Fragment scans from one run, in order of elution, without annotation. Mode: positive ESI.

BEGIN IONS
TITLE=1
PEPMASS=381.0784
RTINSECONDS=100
91.0577 8
127.9949 7
153.0914 13
175.1508 6
188.8914 9
210.9737 7
219.0282 14
272.8181 7
275.8916 5
288.9088 9
292.9037 7
333.8125 9
362.2940 12
381.0793 100
END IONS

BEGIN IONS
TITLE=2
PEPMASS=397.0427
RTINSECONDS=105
110.9513 11
114.9468 10
130.9647 11
132.9567 51
140.9634 17
142.9542 24
144.9566 19
152.9628 10
153.9683 10
158.9777 14
182.9876 9
186.9696 15
193.9837 10
195.8923 12
198.9670 21
216.9771 24
258.8111 9
276.9988 100
278.0004 9
278.9527 11
289.0039 19
307.0078 11
END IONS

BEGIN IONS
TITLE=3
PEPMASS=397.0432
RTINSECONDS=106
101.0229 12
128.8742 12
132.9570 61
140.9625 12
142.9537 13
158.9702 13
163.9724 11
164.9751 12
168.9604 14
169.9611 11
170.9721 19
174.9677 38
178.9558 11
196.9643 16
198.9634 14
199.9028 11
204.9778 30
216.9771 49
217.9847 11
240.9782 13
276.9996 100
325.0145 11
END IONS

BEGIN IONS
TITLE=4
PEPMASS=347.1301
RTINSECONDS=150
59.0711 10
75.0310 9
86.0296 9
107.0476 12
121.0642 14
128.0436 14
131.0862 15
149.0591 8
149.0915 10
150.1014 10
151.0778 9
162.0526 14
163.0614 10
165.0160 10
169.0845 21
187.0356 10
188.1068 10
199.1428 10
243.0695 11
285.2698 10
293.1405 8
347.1319 100
END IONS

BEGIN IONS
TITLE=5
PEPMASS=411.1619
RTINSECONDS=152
95.0850 5
136.0717 5
147.1174 4
151.0367 6
151.0730 5
171.0631 4
197.0537 3
213.1012 4
226.0823 4
248.1032 4
249.1042 4
251.0680 5
409.1895 7
411.1620 100
END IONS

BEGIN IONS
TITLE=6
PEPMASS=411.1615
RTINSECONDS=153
60.0854 7
69.0312 4
81.0333 6
95.0869 3
96.0780 8
131.0832 6
139.0444 5
193.1230 6
195.0588 5
226.0837 7
231.1376 6
231.1731 7
248.1799 6
267.9988 3
273.0808 7
325.1247 5
351.0800 5
409.1016 4
409.1820 8
409.2818 4
411.1623 100
END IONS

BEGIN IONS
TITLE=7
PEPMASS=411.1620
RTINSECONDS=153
85.0286 4
103.0394 6
138.0210 6
139.0397 7
205.0584 6
255.0661 3
268.0957 4
330.3481 4
409.1844 10
411.1624 100
END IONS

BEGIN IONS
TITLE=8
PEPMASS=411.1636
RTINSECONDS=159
121.0988 4
158.0855 5
165.0855 7
203.0522 9
248.0529 6
255.1543 5
266.0894 5
349.8904 5
352.1007 6
409.1840 14
411.1623 100
END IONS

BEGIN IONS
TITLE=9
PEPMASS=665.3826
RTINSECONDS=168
87.0435 13
89.0583 10
193.1168 8
195.1292 11
228.9173 6
253.1734 6
376.1099 9
386.9982 5
440.1408 5
490.7787 5
500.3136 10
502.3246 13
502.3755 6
503.3350 20
504.3474 15
505.3204 9
535.2248 6
663.0966 5
665.3821 100
END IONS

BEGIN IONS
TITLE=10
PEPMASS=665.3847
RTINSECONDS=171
231.0708 8
321.0457 11
330.1833 13
339.2556 12
351.9962 12
427.2043 8
433.9819 8
463.9569 9
493.2425 9
497.2762 10
500.0379 12
500.3030 13
502.3206 28
503.3273 29
504.3073 9
504.3341 12
505.3513 11
534.9639 8
544.9255 9
570.9539 9
601.8452 8
665.3890 100
END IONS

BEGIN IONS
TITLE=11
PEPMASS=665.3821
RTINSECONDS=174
90.9746 8
175.0985 15
200.9742 15
211.1305 9
221.2086 8
231.0973 9
265.1064 8
301.1728 9
318.9905 10
337.2379 10
347.0991 9
374.8672 10
458.8818 10
484.2967 9
501.3126 16
502.3256 33
503.3232 33
504.3441 21
505.3613 9
506.3445 8
647.3929 10
665.3879 100
END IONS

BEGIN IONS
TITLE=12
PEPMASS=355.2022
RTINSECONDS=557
86.0951 100
87.0976 9
90.9746 8
91.0527 25
161.0778 11
218.9895 5
220.9313 9
238.9472 10
253.0083 9
255.2198 12
263.1399 12
266.1052 5
338.3432 7
355.2010 14
END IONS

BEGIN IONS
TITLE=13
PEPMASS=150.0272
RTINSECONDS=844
45.0364 9
62.9249 5
65.0388 51
66.0409 9
93.0324 13
93.0597 7
111.0456 16
121.0275 100
121.0396 87
121.0638 15
121.0894 11
123.0317 10
123.1213 6
150.0260 6
END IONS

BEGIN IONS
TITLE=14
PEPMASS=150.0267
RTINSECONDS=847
45.0329 4
64.0285 4
65.0389 91
73.0086 7
92.0228 6
93.0341 4
93.0460 4
95.0371 4
121.0295 100
121.0385 96
122.0327 14
122.0984 6
150.0268 12
END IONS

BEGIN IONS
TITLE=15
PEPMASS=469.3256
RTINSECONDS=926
45.0327 10
81.0705 9
84.0861 10
86.0960 12
87.0410 6
87.0975 6
89.0570 10
101.0596 11
121.0993 10
137.0590 10
169.0328 5
177.1130 11
187.0322 8
193.0959 9
203.0061 13
211.0945 4
232.1398 8
329.1774 6
433.3725 4
433.4076 6
469.3300 100
END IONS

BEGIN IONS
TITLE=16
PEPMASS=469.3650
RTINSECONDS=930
45.0325 5
111.1182 4
127.1128 3
132.9861 3
133.0029 3
133.0888 3
204.0161 4
217.0374 4
240.9711 3
259.1299 5
280.8247 6
329.1667 3
336.1711 3
432.8947 4
433.3626 4
451.3474 2
452.4510 2
467.2199 2
469.3637 100
END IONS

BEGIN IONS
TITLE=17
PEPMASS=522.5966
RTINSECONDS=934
62.9810 8
71.0846 9
83.0495 9
121.0992 9
122.0999 6
132.0874 6
172.0954 8
182.9754 7
225.0469 8
235.1354 8
270.3159 16
271.3177 8
298.3508 13
299.3470 7
447.6536 7
522.6024 100
END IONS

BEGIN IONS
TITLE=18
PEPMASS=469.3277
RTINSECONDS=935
45.0336 3
86.0960 3
89.0603 3
119.0869 2
200.9527 2
227.2001 2
252.2335 2
287.1485 3
329.1657 5
330.1729 2
335.0011 3
366.7786 2
433.3545 1
442.4492 2
463.8932 3
469.3273 100
END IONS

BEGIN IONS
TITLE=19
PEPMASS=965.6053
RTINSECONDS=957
177.0489 6
273.1781 5
341.2932 6
452.8103 5
483.8880 4
580.9737 4
615.9886 4
681.3464 12
687.3932 10
688.3694 4
742.8470 6
803.5596 4
804.5808 6
965.6178 100
END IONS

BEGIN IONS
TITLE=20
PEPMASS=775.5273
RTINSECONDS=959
81.0679 5
86.0949 5
91.0425 5
97.0278 6
127.0366 6
145.1009 5
146.9821 8
174.9370 4
239.2411 5
243.0813 3
315.2752 3
336.2643 3
444.2892 3
476.3266 3
497.3033 16
498.3109 10
504.3604 4
506.8945 4
519.2932 16
520.2829 6
766.4272 3
775.5323 100
END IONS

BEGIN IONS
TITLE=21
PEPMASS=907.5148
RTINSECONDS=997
97.1016 11
125.0612 6
125.1306 5
437.1648 5
495.1628 7
541.2089 7
543.2059 5
569.2005 100
570.2055 39
571.1915 5
571.2186 6
573.2356 5
596.1667 5
596.1964 6
597.1990 17
598.2012 8
601.2322 13
628.2131 15
629.2236 46
630.2259 16
631.2264 7
907.5150 20
END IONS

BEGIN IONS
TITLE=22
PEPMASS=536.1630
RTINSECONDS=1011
73.0468 24
75.0419 8
137.1356 7
148.0619 7
149.0445 22
149.0645 9
150.0460 7
167.0525 7
265.0162 14
266.9949 13
281.0496 100
282.0502 20
297.0866 7
299.0627 31
328.9685 8
383.6861 12
415.0244 8
476.2386 8
503.1047 11
504.1063 22
519.1428 8
520.1274 8
END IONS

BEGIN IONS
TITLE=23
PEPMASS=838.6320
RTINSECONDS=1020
90.9740 9
146.9848 7
158.9673 6
167.1002 5
362.9320 10
500.3233 11
523.0390 5
551.3697 6
574.8969 7
584.9457 5
618.8262 6
657.2048 7
661.8533 5
782.5660 5
794.7410 5
829.3741 5
838.6390 100
END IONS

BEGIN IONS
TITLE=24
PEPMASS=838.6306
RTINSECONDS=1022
85.1005 6
104.9919 9
107.0847 5
188.9527 6
222.1459 5
240.9661 4
246.9137 4
292.9042 6
443.0201 5
473.9822 5
510.2982 4
676.5744 4
772.9631 6
838.6420 100
END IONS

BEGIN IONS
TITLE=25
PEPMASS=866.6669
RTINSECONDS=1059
90.9746 6
226.9522 6
404.0204 5
424.9040 6
737.5180 4
762.6503 6
801.8758 4
866.6685 100
END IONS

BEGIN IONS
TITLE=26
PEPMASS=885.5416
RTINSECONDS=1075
83.0848 8
84.0889 10
96.9187 8
171.1178 12
407.1406 7
447.2181 8
477.2587 7
483.2512 6
547.2324 100
548.2380 27
549.2354 7
575.8314 7
576.2157 6
579.2550 12
580.2695 6
606.2522 43
607.2521 82
608.2554 52
609.2532 7
666.8024 8
883.4235 8
885.5527 48
END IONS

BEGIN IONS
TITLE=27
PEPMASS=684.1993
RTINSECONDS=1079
73.0470 66
91.0591 35
147.0658 58
149.0444 50
167.0540 21
207.0331 29
221.0857 56
223.0679 33
225.0393 40
239.0960 72
281.0492 51
341.0153 100
343.0104 23
355.0707 87
356.0689 42
357.0670 32
359.0264 32
400.9829 29
429.0804 28
430.0841 21
431.0887 28
684.2060 94
END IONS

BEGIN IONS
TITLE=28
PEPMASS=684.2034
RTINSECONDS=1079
73.0468 87
147.0657 37
149.0446 53
167.0527 28
207.0318 65
208.0347 22
217.2256 22
221.0831 79
225.0469 42
239.0940 18
266.9957 86
281.0501 52
285.0112 33
286.0107 21
324.9932 19
341.0191 74
355.0701 40
357.0770 25
359.0293 40
429.0881 100
430.0900 43
684.2044 70
END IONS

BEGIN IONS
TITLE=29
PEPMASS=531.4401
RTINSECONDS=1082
71.0839 12
89.0579 6
104.9895 5
123.0928 4
145.0271 25
146.0975 3
147.1140 6
149.0609 5
177.0548 100
178.0542 4
179.0656 5
195.0652 51
200.9510 7
219.1744 5
261.0290 5
263.1663 9
293.2673 6
364.1842 5
382.0364 4
511.0510 4
529.4636 5
END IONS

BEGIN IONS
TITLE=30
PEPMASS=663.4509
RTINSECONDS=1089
57.0698 5
99.0428 4
189.1629 3
247.2042 3
251.0402 6
251.1274 3
327.0775 5
383.1386 24
384.1389 6
439.2026 49
440.2060 19
441.1992 4
475.3073 4
495.2666 100
496.2660 39
497.2740 7
551.3265 19
552.3201 4
607.3845 18
608.4042 17
649.8137 3
663.4588 51
END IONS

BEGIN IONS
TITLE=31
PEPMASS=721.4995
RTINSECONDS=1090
59.0609 100
104.9902 7
107.9642 8
125.1296 6
129.9936 7
177.0126 10
226.9565 6
240.9644 7
254.9757 5
286.9333 5
441.3700 6
495.0704 3
527.4681 3
551.3236 6
634.0657 4
721.5065 12
END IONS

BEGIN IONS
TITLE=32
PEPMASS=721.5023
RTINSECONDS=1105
53.0439 8
59.0604 100
184.9860 6
191.0218 7
195.0961 7
208.0944 7
226.9499 10
227.1945 10
294.9377 8
321.1257 5
329.8971 5
413.0401 5
415.0424 5
437.0706 7
443.3135 8
644.4004 5
665.4632 7
721.5090 12
END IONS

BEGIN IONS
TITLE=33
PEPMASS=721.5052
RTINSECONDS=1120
59.0608 100
60.0675 10
60.0844 9
85.0996 8
158.9643 9
226.9489 7
232.9369 11
397.2342 7
440.2100 7
472.8933 7
500.9897 5
552.3474 5
721.4971 10
END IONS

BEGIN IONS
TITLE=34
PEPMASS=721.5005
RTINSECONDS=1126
59.0601 100
90.9749 12
144.9242 8
158.9619 10
190.9748 5
218.9100 6
221.1146 7
222.8683 6
226.9544 7
255.0531 6
257.0346 7
290.9247 8
311.0884 10
311.9269 8
331.1939 12
527.8387 8
561.7166 8
652.8798 6
663.4442 10
719.2489 7
719.5846 8
721.4987 32
END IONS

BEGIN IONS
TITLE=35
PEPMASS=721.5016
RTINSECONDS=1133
58.9882 6
59.0609 100
100.1131 7
200.9730 7
227.1994 16
230.9317 6
257.9578 7
278.2217 5
298.9041 6
345.1692 6
428.9655 7
576.4272 8
587.1708 5
622.6499 4
721.5101 11
END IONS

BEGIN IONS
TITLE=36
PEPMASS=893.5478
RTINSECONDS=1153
538.2296 4
539.2402 100
540.2455 34
541.2438 7
614.2540 6
615.2545 16
616.2625 6
893.5577 12
END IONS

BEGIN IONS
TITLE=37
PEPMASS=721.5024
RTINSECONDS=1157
59.0609 100
60.0632 8
107.0839 7
301.8925 5
328.9553 8
399.0600 8
402.2764 5
417.2366 9
433.0098 6
453.2341 7
454.2776 9
535.3113 5
594.0882 6
680.2015 7
721.5118 11
END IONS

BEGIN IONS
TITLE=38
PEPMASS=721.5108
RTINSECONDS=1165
59.0606 100
80.9479 12
104.9913 8
203.0649 8
207.0623 8
283.2660 9
381.9252 8
397.2871 5
458.9504 7
467.2252 5
657.5781 6
721.5031 6
END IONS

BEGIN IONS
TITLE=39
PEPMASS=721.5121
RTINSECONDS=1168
59.0606 100
90.9741 6
113.1340 11
158.9677 7
226.9581 6
240.9653 5
298.9376 8
316.8340 5
347.2964 15
371.1686 7
397.2751 29
398.2784 13
453.2234 5
467.2266 6
END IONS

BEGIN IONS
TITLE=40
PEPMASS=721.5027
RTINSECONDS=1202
59.0614 100
158.9617 5
174.9756 6
216.9191 7
225.0908 7
240.9609 11
314.8996 10
330.9435 7
339.2456 6
339.9892 8
377.2345 7
397.2853 8
402.1856 8
403.2115 9
418.3788 10
421.2616 9
661.5917 7
719.4706 7
721.4953 5
END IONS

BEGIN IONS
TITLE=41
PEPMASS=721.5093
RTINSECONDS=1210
59.0605 100
60.0596 9
216.9246 7
226.9525 8
227.0663 8
230.9378 7
232.9343 6
254.9837 9
268.9624 7
324.1198 7
340.1429 9
398.2787 8
404.2465 8
435.1706 7
447.8839 7
489.9596 10
657.0918 8
659.0179 15
662.7526 7
719.3981 10
719.6058 7
721.5178 19
END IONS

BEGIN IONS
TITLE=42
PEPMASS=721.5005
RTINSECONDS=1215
59.0610 100
102.1038 12
136.1191 12
174.9527 6
189.0101 8
189.1250 5
195.1110 9
202.9663 7
233.1175 10
247.9588 6
342.2468 9
366.9008 8
394.0581 9
533.7409 5
570.8708 9
607.4056 5
663.4653 6
719.5793 7
END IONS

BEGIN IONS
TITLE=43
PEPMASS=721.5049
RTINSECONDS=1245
59.0604 100
59.0769 13
90.9760 33
191.0241 7
227.1915 12
234.9458 11
297.1177 9
368.9380 9
385.1625 8
438.9526 6
447.8992 7
448.9333 6
463.2096 7
488.9883 7
525.6951 6
531.1324 8
551.3346 8
558.2294 7
721.5026 20
END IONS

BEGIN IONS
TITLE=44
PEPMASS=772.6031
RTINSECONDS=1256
59.0598 27
90.9752 9
135.1222 14
149.0961 22
171.0997 12
172.9788 24
189.0482 18
192.1747 19
206.1265 12
214.9633 13
244.1419 16
295.1018 15
419.2735 49
471.7787 9
495.4374 18
498.8665 15
499.9815 9
500.3579 12
517.4229 11
698.9510 12
706.8514 21
772.6097 100
END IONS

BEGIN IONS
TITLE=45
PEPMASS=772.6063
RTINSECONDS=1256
74.0971 21
123.1155 35
128.9529 12
152.0781 14
160.0535 12
216.9191 22
223.0798 11
226.9520 15
239.2367 12
261.2593 16
313.0323 12
347.1780 13
366.3858 12
400.1672 15
434.9805 12
453.1893 13
461.3481 13
497.4556 14
502.8524 12
618.9877 15
636.8237 13
772.6091 100
END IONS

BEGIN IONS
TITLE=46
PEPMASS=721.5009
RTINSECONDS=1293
59.0606 100
64.9763 15
81.1138 8
90.9788 6
137.1337 8
172.9815 9
174.9839 10
177.0134 6
216.9256 6
226.9555 8
240.9709 10
372.1765 8
449.8748 7
495.2606 9
506.8936 11
531.4451 6
619.4620 7
721.4982 16
END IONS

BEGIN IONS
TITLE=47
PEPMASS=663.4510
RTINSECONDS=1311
71.0850 5
90.9750 5
203.0304 5
205.1279 5
289.0431 4
298.9394 5
301.1349 4
352.8808 5
383.1399 25
439.2029 36
440.2053 15
440.2601 5
463.3747 6
495.2623 100
496.2668 32
497.2712 5
498.2782 5
524.9993 5
551.3275 11
554.3419 5
609.4056 8
663.4543 36
END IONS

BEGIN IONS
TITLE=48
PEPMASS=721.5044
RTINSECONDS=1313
59.0605 100
99.0415 8
107.0838 8
170.9680 8
228.9872 6
243.0941 8
257.0777 5
273.0717 5
311.9297 7
383.1405 6
409.3779 8
420.1935 7
469.1699 7
495.2658 8
502.2345 7
584.3455 6
607.3954 15
721.5080 11
END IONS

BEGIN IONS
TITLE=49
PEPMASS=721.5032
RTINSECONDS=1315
59.0599 100
91.0510 7
137.1334 7
155.0485 9
167.0681 6
238.1412 7
240.9652 4
253.9744 9
263.8464 5
294.9954 9
299.9037 6
387.1492 11
393.2005 8
401.2418 13
467.3892 6
482.7716 7
518.4863 5
529.3823 5
543.1772 6
583.5233 5
591.2574 7
END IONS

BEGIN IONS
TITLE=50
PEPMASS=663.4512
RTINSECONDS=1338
57.0761 7
104.9975 11
140.9775 7
175.0301 9
191.1781 9
240.9669 10
249.1648 7
308.9720 9
327.0791 9
383.1412 30
384.1423 7
439.2072 49
440.2077 16
441.2116 9
441.3578 7
495.2663 100
496.2668 22
551.3286 15
552.3311 13
607.3889 14
609.4022 7
663.4555 50
END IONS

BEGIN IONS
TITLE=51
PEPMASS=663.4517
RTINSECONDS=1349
72.0435 11
93.0669 9
158.9612 6
172.9818 7
226.9496 10
228.8542 8
300.9915 7
371.9053 7
383.1384 27
384.1424 6
439.2002 62
440.2046 13
495.2676 100
496.2738 25
512.7953 7
537.2809 6
544.8778 6
551.3259 8
552.3316 15
553.3365 12
607.4013 20
663.4552 47
END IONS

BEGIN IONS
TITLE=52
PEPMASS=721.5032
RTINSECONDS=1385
59.0607 100
99.0454 9
176.0347 12
197.0304 6
217.9408 14
226.9481 8
236.9768 13
240.9652 8
245.0414 12
373.2737 5
397.2732 6
422.0678 6
439.2034 5
495.2735 6
586.8824 8
636.8721 7
681.3109 8
703.4870 9
721.5053 21
END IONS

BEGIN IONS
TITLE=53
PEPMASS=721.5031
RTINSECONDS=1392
59.0609 100
60.0650 11
97.1042 5
123.0385 7
193.0135 9
214.9668 8
226.9520 7
260.1483 7
272.9722 9
310.9242 9
365.3150 5
405.0988 5
410.0722 6
439.2537 7
450.7607 4
453.1855 6
552.3216 5
644.3513 9
688.5913 4
705.5469 6
719.7064 5
END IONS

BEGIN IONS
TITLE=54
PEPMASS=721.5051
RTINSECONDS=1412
59.0603 100
132.9872 5
145.1107 7
185.0555 9
301.2540 7
309.1897 4
316.8722 6
361.9860 5
393.1518 4
397.2713 5
398.2759 7
495.2551 8
503.2873 9
521.1364 6
664.4685 6
721.5120 11
END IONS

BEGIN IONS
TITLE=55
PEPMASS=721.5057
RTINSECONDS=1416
59.0606 100
107.0844 8
151.0752 11
158.9659 10
165.1307 17
200.9491 7
244.9555 6
251.0986 12
259.1324 8
306.9463 8
343.1442 8
359.1366 6
362.2070 8
376.2102 12
382.1543 6
397.2791 9
435.9790 7
472.0283 8
549.1884 8
585.0505 9
617.8901 8
692.7662 7
END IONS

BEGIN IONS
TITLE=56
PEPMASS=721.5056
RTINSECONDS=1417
58.9868 13
59.0602 100
60.0639 10
60.0746 8
81.0664 18
90.9747 8
111.0451 6
132.9884 8
172.9783 16
177.0112 11
214.9274 10
216.9262 7
219.1306 11
231.0640 10
249.9811 12
255.0198 9
407.2036 7
506.9550 6
551.2740 8
573.9222 6
593.7165 7
719.4352 8
END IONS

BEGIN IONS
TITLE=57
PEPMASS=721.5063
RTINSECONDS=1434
59.0599 100
60.0573 13
80.9474 11
158.9644 7
191.0246 7
218.9191 15
226.9497 15
240.9635 14
260.0888 12
293.2832 5
374.9260 5
409.2549 6
444.8116 9
463.0945 7
569.3270 6
588.7099 8
598.7930 8
599.1252 6
679.0726 8
685.3431 6
721.5070 25
END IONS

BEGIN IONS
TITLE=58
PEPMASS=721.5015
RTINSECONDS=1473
59.0596 100
90.0632 11
158.9678 6
215.1516 8
216.9248 6
226.9463 8
240.9663 7
245.0733 5
254.9804 6
256.9236 7
256.9679 6
294.9236 12
337.1720 6
352.8919 10
376.9445 11
402.2746 6
418.9249 8
468.9967 9
479.2852 10
514.9697 7
END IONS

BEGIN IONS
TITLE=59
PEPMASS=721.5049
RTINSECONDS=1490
59.0606 100
158.9653 8
173.0164 11
176.0652 7
183.9824 10
190.9926 14
227.1927 12
231.0983 12
232.9327 5
240.9693 17
254.9790 7
297.1290 6
311.9660 8
314.2388 8
420.9518 11
439.1308 7
448.9191 8
534.7227 6
583.8759 6
602.8853 8
719.3641 6
721.5134 22
END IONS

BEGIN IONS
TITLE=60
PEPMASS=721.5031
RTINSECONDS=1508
59.0607 100
60.0563 10
90.9737 14
162.9505 5
164.9226 9
175.0294 5
176.0275 10
197.0957 9
216.9206 9
232.9742 7
240.9681 12
254.9886 6
259.1567 6
302.2141 8
311.9851 6
321.1501 5
339.1541 5
381.0812 5
397.1945 6
448.9106 9
702.6820 6
721.5042 14
END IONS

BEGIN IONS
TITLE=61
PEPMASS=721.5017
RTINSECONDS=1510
59.0607 100
59.0760 13
158.9661 8
226.9535 7
243.9499 6
261.1276 5
295.0119 6
324.0227 9
438.8850 5
439.2054 8
448.9159 7
482.7747 6
515.8873 10
518.1046 7
545.8320 5
618.5526 8
719.6753 8
721.5051 15
END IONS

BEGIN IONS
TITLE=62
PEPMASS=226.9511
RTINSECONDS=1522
55.0521 9
70.0739 5
90.9766 100
91.0539 19
92.9790 4
93.0710 5
97.0621 5
100.0371 6
109.0733 4
109.1031 8
131.0566 12
158.9578 5
161.0932 8
192.1109 5
END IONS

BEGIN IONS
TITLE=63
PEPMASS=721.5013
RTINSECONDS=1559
59.0602 100
60.0597 9
86.0979 11
90.9758 21
93.0680 11
135.0027 12
158.9615 9
230.9295 6
240.9668 7
242.9259 7
292.9740 6
434.8966 8
439.3911 9
447.9019 5
461.9298 8
467.1738 7
512.9098 9
517.0412 5
547.2670 6
586.2746 9
661.3506 9
721.5049 18
END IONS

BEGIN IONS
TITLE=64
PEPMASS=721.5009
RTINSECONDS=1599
58.9205 11
59.0610 100
158.9643 11
174.9488 7
226.9566 6
308.9538 8
330.2410 7
397.2805 8
412.8605 6
437.1947 7
453.8687 6
490.8344 7
495.2662 5
498.9191 5
525.9368 5
528.2092 5
551.3265 5
589.8842 8
653.2547 7
703.4105 6
706.4443 5
721.5089 9
END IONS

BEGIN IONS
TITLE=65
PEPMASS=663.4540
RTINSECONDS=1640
57.0691 14
90.9762 9
104.9934 10
172.1726 11
200.9507 9
237.1393 11
307.1129 13
383.1353 12
428.3281 13
437.2492 11
439.2044 56
440.2070 24
495.2627 100
496.2663 37
497.2689 11
510.1891 10
551.3252 19
552.3232 19
607.4082 13
628.1183 9
646.6562 11
663.4587 55
END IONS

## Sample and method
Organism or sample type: Nepenthes x ventrata
MS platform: Bruker Daltonics maXis series
Extract: non-polar (MTBE)
Treatment: untreated (no prey)
Material: leaf blade
Method: diluted 1:10 injection, positive mode
Time: 0 h
Title: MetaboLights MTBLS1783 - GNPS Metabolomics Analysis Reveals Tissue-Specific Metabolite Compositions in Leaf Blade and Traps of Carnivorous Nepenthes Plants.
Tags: GNPS Metabolomics MetaboLights
